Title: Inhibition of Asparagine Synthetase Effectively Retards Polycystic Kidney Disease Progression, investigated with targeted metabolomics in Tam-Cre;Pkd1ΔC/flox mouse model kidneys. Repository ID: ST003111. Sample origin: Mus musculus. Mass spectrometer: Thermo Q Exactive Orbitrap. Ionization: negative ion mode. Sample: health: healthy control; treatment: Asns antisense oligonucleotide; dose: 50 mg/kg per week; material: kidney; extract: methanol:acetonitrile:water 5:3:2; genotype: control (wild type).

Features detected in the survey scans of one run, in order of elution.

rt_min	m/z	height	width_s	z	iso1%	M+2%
2.56	408.269	1.0e5	8	-	-	-
2.56	160.943	8.4e4	3	-	-	-
2.56	173.118	7.8e4	3	-	-	-
2.56	838.560	7.7e4	9	-	-	-
2.56	227.093	7.5e4	19	-	-	-
2.56	199.134	6.7e4	3	-	-	-
2.56	113.061	6.5e4	2	-	-	-
2.56	372.294	6.0e4	6	-	-	-
2.56	85.171	5.8e4	18	-	-	-
2.56	536.406	1.3e5	2	-	-	-
2.56	846.616	9.5e4	9	-	-	-
2.56	586.532	9.0e4	18	-	-	-
2.56	171.066	8.8e4	13	-	-	-
2.56	870.621	7.9e4	5	-	-	-
2.56	778.503	7.6e4	3	-	-	-
2.56	143.035	7.2e4	12	-	-	-
2.56	902.522	6.7e4	6	-	-	-
2.56	816.531	6.6e4	5	-	-	-
2.56	136.893	6.4e4	4	-	-	-
2.56	303.145	6.4e4	2	-	-	-
2.56	533.420	6.3e4	3	-	-	-
2.56	261.098	5.4e4	3	-	-	-
2.57	180.034	2.9e5	26	-	-	-
2.57	437.291	2.7e5	1	-	-	-
2.57	385.100	2.4e5	1	-	-	-
2.57	325.079	2.4e5	2	-	-	-
2.57	255.088	1.5e5	7	-	-	-
2.57	413.246	1.2e5	1	-	-	-
2.57	101.062	1.2e5	2	-	-	-
2.57	342.173	9.9e4	4	-	-	-
2.57	375.310	8.7e4	2	-	-	-
2.57	787.533	8.6e4	4	-	-	-
2.57	615.360	5.7e4	4	-	-	-
2.57	134.897	5.5e4	3	-	-	-
2.57	222.121	5.3e4	5	-	-	-
2.57	301.129	5.2e4	2	-	-	-
2.57	241.072	1.6e5	2	-	-	-
2.57	413.291	1.0e5	1	-	-	-
2.57	443.260	1.0e5	4	-	-	-
2.57	185.118	9.7e4	8	-	-	-
2.57	101.173	8.8e4	3	-	-	-
2.57	323.259	8.0e4	2	-	-	-
2.57	761.534	7.8e4	4	-	-	-
2.57	589.337	7.5e4	2	-	-	-
2.57	365.257	6.7e4	3	-	-	-
2.58	83.025	5.3e5	1	-	-	-
2.58	87.009	3.3e5	62	-	-	-
2.58	866.464	6.6e4	9	-	-	-
2.58	862.433	5.5e4	2	-	-	-
2.58	633.438	2.2e5	1	-	-	-
2.58	173.082	1.8e5	2	-	-	-
2.58	753.227	1.7e5	1	-	-	-
2.58	671.268	1.6e5	1	-	-	-
2.58	389.282	1.2e5	3	-	-	-
2.58	759.566	5.9e4	6	-	-	-
2.59	801.626	4.8e5	1	1	57	-
2.59	695.312	4.8e5	1	1	32	-
2.59	171.103	3.8e5	2	-	-	-
2.59	655.473	2.8e5	1	-	-	-
2.59	136.863	2.3e5	5	-	-	-
2.59	698.286	1.6e5	1	-	-	-
2.59	735.506	1.0e5	1	-	-	-
2.59	671.565	9.0e4	3	-	-	-
2.59	806.498	8.5e4	11	-	-	-
2.59	457.317	7.6e4	2	-	-	-
2.59	744.497	7.1e4	8	-	-	-
2.59	228.205	5.7e4	1	-	-	-
2.59	174.049	5.6e4	4	-	-	-
2.59	283.243	2.4e5	1	-	-	-
2.59	73.059	1.7e5	1	-	-	-
2.59	423.221	9.5e4	1	-	-	-
2.59	796.520	9.0e4	9	-	-	-
2.59	97.066	8.8e4	9	-	-	-
2.59	819.595	8.0e4	7	-	-	-
2.59	127.001	7.7e4	19	-	-	-
2.59	315.145	7.0e4	2	-	-	-
2.59	558.500	6.2e4	2	-	-	-
2.59	513.355	6.0e4	6	-	-	-
2.60	571.349	8.3e4	3	-	-	-
2.60	355.285	8.0e4	2	-	-	-
2.60	83.025	5.5e5	1	-	-	-
2.60	869.555	2.6e5	4	-	-	-
2.60	389.280	1.1e5	3	-	-	-
2.60	725.493	1.0e5	5	1	53	-
2.60	547.422	8.2e4	4	-	-	-
2.60	790.560	5.7e4	2	-	-	-
2.60	569.497	3.9e5	2	1	36	-
2.60	740.524	1.5e5	2	1	57	-
2.60	285.244	9.4e4	3	-	-	-
2.60	203.056	7.0e4	8	-	-	-
2.61	257.139	7.7e4	1	-	-	-
2.61	561.438	7.3e4	4	-	-	-
2.61	404.328	6.3e4	4	-	-	-
2.61	245.067	5.8e4	4	-	-	-
2.61	146.035	5.4e4	1	-	-	-
2.61	157.087	2.0e5	2	-	-	-
2.61	299.259	1.9e5	2	-	-	-
2.61	389.288	1.7e5	5	-	-	-
2.61	870.559	1.2e5	4	-	-	-
2.61	196.029	1.1e5	4	-	-	-
2.61	466.310	8.4e4	25	-	-	-
2.61	611.329	8.4e4	9	-	-	-
2.61	169.087	6.3e4	3	-	-	-
2.61	202.076	5.8e4	4	-	-	-
2.62	843.539	4.6e5	4	1	47	-
2.62	736.492	3.1e5	20	1	38	-
2.62	389.342	1.4e5	2	-	-	-
2.62	313.165	9.9e4	16	-	-	-
2.62	169.051	9.0e4	4	-	-	-
2.62	677.449	8.6e4	3	-	-	-
2.62	151.040	8.0e4	11	-	-	-
2.62	521.387	7.9e4	2	-	-	-
2.62	821.535	7.4e4	2	-	-	-
2.62	451.325	7.0e4	5	-	-	-
2.62	133.992	6.3e4	3	-	-	-
2.62	240.077	5.3e4	3	-	-	-
2.62	389.326	4.6e5	6	-	-	-
2.63	413.291	1.6e5	2	-	-	-
2.63	389.247	8.3e4	2	-	-	-
2.63	145.051	6.9e4	7	-	-	-
2.63	74.025	6.6e4	5	-	-	-
2.63	327.180	6.5e4	4	-	-	-
2.63	175.061	5.8e4	2	-	-	-
2.63	98.395	2.9e5	2	-	-	-
2.63	390.295	7.2e4	3	-	-	-
2.64	265.217	2.8e5	2	-	-	-
2.64	136.863	2.2e5	3	-	-	-
2.64	241.217	1.6e5	3	-	-	-
2.64	313.239	1.1e5	1	-	-	-
2.64	375.278	1.1e5	2	-	-	-
2.64	398.335	8.3e4	4	-	-	-
2.64	261.985	6.3e4	4	-	-	-
2.64	571.513	5.5e4	2	-	-	-
2.65	585.364	1.8e5	2	-	-	-
2.65	201.957	1.8e5	5	-	-	-
2.65	75.009	9.7e4	11	-	-	-
2.65	241.108	8.4e4	4	-	-	-
2.65	614.563	7.4e4	4	-	-	-
2.65	201.113	5.5e4	2	-	-	-
2.65	98.506	5.8e5	2	-	-	-
2.65	65.015	1.0e5	5	-	-	-
2.65	461.312	9.5e4	2	-	-	-
2.65	160.943	7.0e4	2	-	-	-
2.65	842.583	7.0e4	5	-	-	-
2.65	748.569	7.0e4	4	-	-	-
2.65	155.071	5.5e4	4	-	-	-
2.65	397.332	2.5e5	4	-	-	-
2.65	293.179	1.2e5	4	-	-	-
2.65	160.937	1.2e5	2	-	-	-
2.65	898.490	6.9e4	10	-	-	-
2.65	99.045	5.5e4	3	-	-	-
2.65	533.420	5.4e4	2	-	-	-
2.65	343.268	5.3e4	2	-	-	-
2.66	790.511	1.9e5	5	-	-	-
2.66	795.518	1.6e5	7	-	-	-
2.66	808.519	1.1e5	2	-	-	-
2.66	679.546	8.0e4	2	-	-	-
2.66	724.988	7.9e4	7	-	-	-
2.66	797.534	7.0e4	3	-	-	-
2.66	221.640	6.7e4	1	-	-	-
2.66	133.992	5.5e4	2	-	-	-
2.66	118.933	6.0e5	31	-	-	-
2.66	389.331	2.0e5	8	-	-	-
2.66	125.900	6.4e4	2	-	-	-
2.67	152.002	1.0e5	8	-	-	-
2.67	189.041	5.4e4	6	-	-	-
2.67	265.148	5.3e5	62	-	-	-
2.67	429.213	4.5e5	2	1	29	-
2.67	799.550	4.2e5	2	1	43	-
2.67	789.507	3.8e5	7	-	-	-
2.67	248.080	3.8e5	21	-	-	-
2.67	98.618	3.4e5	3	-	-	-
2.67	201.958	2.9e5	1	-	-	-
2.67	781.502	2.0e5	4	-	-	-
2.67	807.519	1.8e5	4	-	-	-
2.67	221.390	1.8e5	3	-	-	-
2.67	780.518	1.7e5	1	-	-	-
2.67	777.507	1.6e5	4	1	61	-
2.67	823.549	1.4e5	2	1	62	-
2.67	443.301	1.2e5	1	-	-	-
2.67	487.268	1.2e5	12	-	-	-
2.67	418.300	8.7e4	6	-	-	-
2.67	847.534	7.7e4	2	-	-	-
2.67	261.985	6.7e4	1	-	-	-
2.67	217.854	5.9e4	9	-	-	-
2.67	85.949	5.6e4	1	-	-	-
2.68	790.539	4.6e5	4	-	-	-
2.68	180.034	3.6e5	21	-	-	-
2.68	215.056	1.3e5	2	-	-	-
2.68	221.640	9.6e4	2	-	-	-
2.68	723.497	8.9e4	16	-	-	-
2.68	512.290	8.3e4	10	-	-	-
2.68	277.184	7.3e4	5	-	-	-
2.68	789.548	7.2e4	6	-	-	-
2.68	695.465	7.0e4	2	-	-	-
2.68	792.550	6.3e4	9	-	-	-
2.68	98.729	6.3e4	2	-	-	-
2.68	591.321	5.4e4	4	-	-	-
2.68	245.067	5.4e4	3	-	-	-
2.68	777.625	3.6e5	2	1	67	-
2.68	693.471	1.9e5	3	-	-	-
2.68	803.523	9.7e4	4	-	-	-
2.68	277.051	7.6e4	2	-	-	-
2.68	744.498	7.1e4	3	-	-	-
2.68	75.808	6.7e4	1	-	-	-
2.68	635.474	6.2e4	2	-	-	-
2.69	607.473	3.4e5	1	-	-	-
2.69	299.259	1.8e5	2	-	-	-
2.69	70.392	1.3e5	2	-	-	-
2.69	323.190	1.2e5	1	-	-	-
2.69	763.492	8.7e4	7	-	-	-
2.69	397.254	7.6e4	8	-	-	-
2.69	171.066	7.5e4	5	-	-	-
2.69	369.268	7.5e4	6	-	-	-
2.69	185.046	7.0e4	11	-	-	-
2.69	143.035	6.5e4	10	-	-	-
2.69	88.004	4.0e5	27	-	-	-
2.69	701.594	3.9e5	5	1	62	-
2.69	165.019	2.8e5	89	-	-	-
2.69	513.365	7.9e4	4	-	-	-
2.69	711.506	7.6e4	2	-	-	-
2.69	112.988	7.0e4	4	-	-	-
2.69	726.504	5.3e4	2	-	-	-
2.69	99.926	2.6e5	8	-	-	-
2.69	136.863	2.3e5	2	-	-	-
2.69	129.019	1.6e5	3	-	-	-
2.69	84.009	7.6e4	5	-	-	-
2.69	112.015	5.9e4	5	-	-	-
2.69	321.210	5.8e4	2	-	-	-
2.70	429.108	5.3e5	2	1	30	-
2.70	719.487	3.1e5	4	1	35	-
2.70	298.156	1.3e5	7	-	-	-
2.70	912.569	1.2e5	7	-	-	-
2.70	465.084	1.1e5	1	-	-	-
2.70	199.061	9.0e4	7	-	-	-
2.70	168.989	8.9e4	6	-	-	-
2.70	723.479	7.3e4	2	-	-	-
2.70	136.893	6.4e4	3	-	-	-
2.70	243.160	5.3e4	2	-	-	-
2.70	395.293	5.3e4	4	-	-	-
2.70	551.363	8.7e4	14	-	-	-
2.70	725.996	8.6e4	5	-	-	-
2.71	266.151	8.8e4	10	-	-	-
2.71	201.113	7.1e4	9	-	-	-
2.71	341.269	5.4e4	5	-	-	-
2.71	659.544	1.8e5	1	1	53	-
2.71	534.354	1.7e5	1	-	-	-
2.71	389.335	1.0e5	7	-	-	-
2.71	526.294	7.0e4	4	-	-	-
2.71	469.293	6.6e4	3	-	-	-
2.71	405.304	6.4e4	5	-	-	-
2.71	393.287	5.4e4	3	-	-	-
2.72	330.292	7.3e4	10	-	-	-
2.72	838.433	6.2e4	3	-	-	-
2.72	103.004	1.4e5	5	-	-	-
2.72	783.499	5.7e4	3	-	-	-
2.73	161.046	6.1e4	2	-	-	-
2.73	358.296	5.9e4	1	-	-	-
2.74	457.317	3.0e5	2	1	26	-
2.74	297.243	2.9e5	2	-	-	-
2.74	789.548	5.9e4	11	1	80	-
2.74	768.519	5.6e4	2	-	-	-
2.74	725.493	5.5e4	1	-	-	-
2.74	106.041	5.6e5	3	-	-	-
2.74	389.326	4.6e5	5	-	-	-
2.74	301.217	1.7e5	2	1	34	-
2.74	349.205	1.6e5	2	-	-	-
2.74	239.023	1.2e5	1	-	-	-
2.74	631.513	7.8e4	2	-	-	-
2.74	269.212	6.0e4	11	-	-	-
2.74	169.087	5.9e4	4	-	-	-
2.74	854.591	5.5e4	2	-	-	-
2.75	727.610	4.6e5	2	1	57	-
2.75	415.325	1.7e5	2	-	-	-
2.75	369.301	1.4e5	1	-	-	-
2.75	507.442	1.1e5	1	-	-	-
2.75	299.223	8.2e4	2	-	-	-
2.75	559.422	7.5e4	2	-	-	-
2.75	74.025	7.0e4	13	-	-	-
2.75	521.387	6.9e4	4	-	-	-
2.75	389.341	6.9e4	5	-	-	-
2.75	299.149	6.6e4	3	-	-	-
2.75	85.057	6.0e4	8	-	-	-
2.75	611.544	5.9e4	2	-	-	-
2.75	743.543	5.8e4	5	-	-	-
2.75	339.327	3.5e5	6	1	24	-
2.75	201.957	2.5e5	2	-	-	-
2.75	160.937	1.1e5	4	-	-	-
2.75	199.007	9.4e4	18	-	-	-
2.75	82.834	9.3e4	2	-	-	-
2.75	487.419	8.0e4	6	-	-	-
2.75	173.118	7.3e4	4	-	-	-
2.75	661.490	5.9e4	2	-	-	-
2.75	748.569	5.7e4	4	-	-	-
2.75	271.228	5.4e4	4	-	-	-
2.76	389.296	4.5e5	3	1	22	-
2.76	535.403	2.6e5	21	1	42	-
2.76	136.863	1.7e5	4	-	-	-
2.76	851.564	1.4e5	5	1	55	-
2.76	259.082	9.9e4	4	-	-	-
2.76	787.532	8.5e4	15	-	-	-
2.76	389.273	7.0e4	4	-	-	-
2.76	615.360	6.5e4	4	-	-	-
2.76	112.988	6.2e4	3	-	-	-
2.76	687.578	5.9e4	4	-	-	-
2.76	96.009	5.6e4	4	-	-	-
2.76	812.536	1.7e5	2	-	-	-
2.76	365.247	1.6e5	2	-	-	-
2.76	827.564	1.1e5	5	-	-	-
2.76	922.491	1.0e5	4	-	-	-
2.76	759.566	8.7e4	8	-	-	-
2.76	315.145	8.3e4	2	-	-	-
2.76	481.302	7.9e4	4	-	-	-
2.76	761.534	6.7e4	4	-	-	-
2.77	203.056	8.0e4	4	-	-	-
2.77	213.150	7.9e4	4	-	-	-
2.77	126.936	7.9e4	21	-	-	-
2.77	112.999	6.2e4	6	-	-	-
2.77	189.040	5.4e4	4	-	-	-
2.78	411.348	1.5e5	2	-	-	-
2.78	229.144	5.9e4	4	-	-	-
2.78	753.625	5.1e5	2	1	42	-
2.78	476.278	2.8e5	5	1	25	-
2.78	67.726	2.7e5	2	-	-	-
2.78	375.221	2.7e5	2	-	-	-
2.78	441.341	2.2e5	2	-	-	-
2.78	559.473	1.5e5	1	-	-	-
2.78	659.544	1.4e5	2	-	-	-
2.78	325.238	1.1e5	1	-	-	-
2.78	585.438	1.0e5	2	-	-	-
2.78	837.541	9.3e4	5	-	-	-
2.78	69.808	8.0e4	1	-	-	-
2.78	67.837	7.7e4	2	-	-	-
2.78	723.479	6.9e4	3	-	-	-
2.78	687.506	6.8e4	2	-	-	-
2.78	125.900	6.1e4	6	-	-	-
2.78	315.210	1.7e5	2	-	-	-
2.78	361.236	8.8e4	1	-	-	-
2.78	519.318	6.4e4	1	-	-	-
2.79	94.981	2.6e5	41	-	-	-
2.79	132.900	1.8e5	5	-	-	-
2.79	136.863	1.8e5	2	-	-	-
2.79	809.518	1.4e5	6	-	-	-
2.79	902.522	6.4e4	7	-	-	-
2.79	389.325	5.1e5	6	-	-	-
2.79	155.002	4.1e5	24	-	-	-
2.79	313.078	1.6e5	3	-	-	-
2.79	355.264	1.5e5	1	-	-	-
2.79	613.395	9.5e4	2	-	-	-
2.79	115.004	7.7e4	5	-	-	-
2.79	349.275	7.0e4	1	-	-	-
2.79	585.360	6.4e4	2	-	-	-
2.79	169.051	6.4e4	8	-	-	-
2.79	285.098	6.2e4	5	-	-	-
2.79	124.007	5.4e4	6	-	-	-
2.79	558.402	5.3e4	6	-	-	-
2.80	835.534	6.3e5	5	1	44	-
2.80	239.060	3.4e5	3	-	-	-
2.80	715.610	2.0e5	2	1	38	-
2.80	842.583	1.1e5	6	-	-	-
2.80	84.948	9.0e4	12	-	-	-
2.80	471.333	8.7e4	2	-	-	-
2.80	819.595	8.3e4	9	-	-	-
2.80	899.494	6.5e4	2	-	-	-
2.80	571.112	6.5e4	1	-	-	-
2.80	309.174	6.4e4	1	-	-	-
2.80	395.293	6.2e4	7	-	-	-
2.80	451.325	5.8e4	7	-	-	-
2.80	299.259	4.3e5	2	1	18	-
2.80	223.028	1.8e5	2	-	-	-
2.80	365.343	1.7e5	5	-	-	-
2.80	259.119	1.5e5	3	-	-	-
2.80	389.336	1.3e5	10	-	-	-
2.80	257.139	7.8e4	6	-	-	-
2.80	337.205	7.2e4	2	-	-	-
2.80	327.180	6.5e4	28	-	-	-
2.80	285.134	6.5e4	4	-	-	-
2.80	301.166	6.2e4	4	-	-	-
2.80	73.030	5.5e4	7	-	-	-
2.81	127.001	8.6e4	16	-	-	-
2.81	103.040	7.0e4	5	-	-	-
2.81	725.996	6.9e4	3	-	-	-
2.81	415.307	9.7e4	2	-	-	-
2.81	369.268	6.6e4	10	-	-	-
2.81	261.985	5.8e4	9	-	-	-
2.82	75.009	9.6e4	19	-	-	-
2.82	741.528	2.2e5	5	-	-	-
2.82	328.232	1.5e5	8	-	-	-
2.82	821.534	1.2e5	5	1	45	-
2.82	391.289	8.5e4	2	-	-	-
2.82	819.496	7.7e4	7	-	-	-
2.82	454.274	6.6e4	6	-	-	-
2.82	82.057	6.1e4	28	-	-	-
2.82	96.009	6.0e4	3	-	-	-
2.82	271.082	5.6e4	3	-	-	-
2.82	418.299	5.4e4	2	-	-	-
2.83	831.595	9.4e4	14	-	-	-
2.83	724.988	6.4e4	4	-	-	-
2.83	78.919	5.6e5	48	-	-	-
2.83	199.170	6.5e4	3	-	-	-
